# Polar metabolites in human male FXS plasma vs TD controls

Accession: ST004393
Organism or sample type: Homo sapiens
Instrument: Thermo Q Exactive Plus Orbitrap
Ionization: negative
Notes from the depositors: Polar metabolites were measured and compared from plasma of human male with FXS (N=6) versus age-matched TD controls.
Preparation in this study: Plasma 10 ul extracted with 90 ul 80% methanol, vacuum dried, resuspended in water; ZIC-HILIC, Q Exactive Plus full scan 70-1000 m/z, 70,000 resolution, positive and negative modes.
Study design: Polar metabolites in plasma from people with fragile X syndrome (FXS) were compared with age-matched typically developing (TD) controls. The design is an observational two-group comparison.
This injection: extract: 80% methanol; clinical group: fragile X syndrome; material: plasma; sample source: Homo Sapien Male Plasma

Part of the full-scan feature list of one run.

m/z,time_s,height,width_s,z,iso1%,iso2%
240.089,539,1.1e5,3,-,-,-
239.105,539,1.1e5,13,-,-,-
230.068,539,9.9e4,9,-,-,-
189.041,539,8.7e4,4,-,-,-
253.084,539,7.7e4,4,-,-,-
164.071,539,7.7e4,10,-,-,-
97.180,539,7.2e4,23,-,-,-
141.066,539,7.2e4,13,-,-,-
227.104,539,6.7e4,5,-,-,-
291.032,539,6.3e4,14,-,-,-
677.041,539,6.6e4,11,-,-,-
342.000,541,8.2e5,17,1,8,-
166.014,541,3.6e5,10,-,-,-
112.039,541,3.2e5,19,-,-,-
300.005,541,1.4e5,17,-,-,-
139.006,541,1.4e5,10,-,-,-
166.017,541,1.2e5,30,-,-,-
88.039,542,4.5e5,7,-,-,-
78.965,542,3.8e5,37,-,-,-
122.024,542,3.6e5,13,-,-,-
261.027,542,1.0e5,12,-,-,-
182.996,542,8.3e4,10,-,-,-
190.017,542,7.6e4,6,-,-,-
154.086,542,7.3e4,20,-,-,-
267.066,542,7.1e4,13,-,-,-
290.922,542,9.7e4,7,-,-,-
274.105,543,6.5e5,10,1,14,-
175.024,543,1.4e5,13,-,-,-
297.041,543,8.8e4,18,-,-,-
78.958,543,8.6e4,16,-,-,-
251.003,543,7.0e4,13,-,-,-
513.023,543,6.6e4,13,-,-,-
91.029,545,5.6e5,13,-,-,-
71.012,545,3.4e5,16,-,-,-
173.082,545,1.4e5,4,-,-,-
177.040,545,1.3e5,32,-,-,-
135.030,545,1.3e5,4,-,-,-
290.100,545,1.0e5,20,-,-,-
250.987,545,8.4e4,13,-,-,-
505.541,545,7.3e4,20,-,-,-
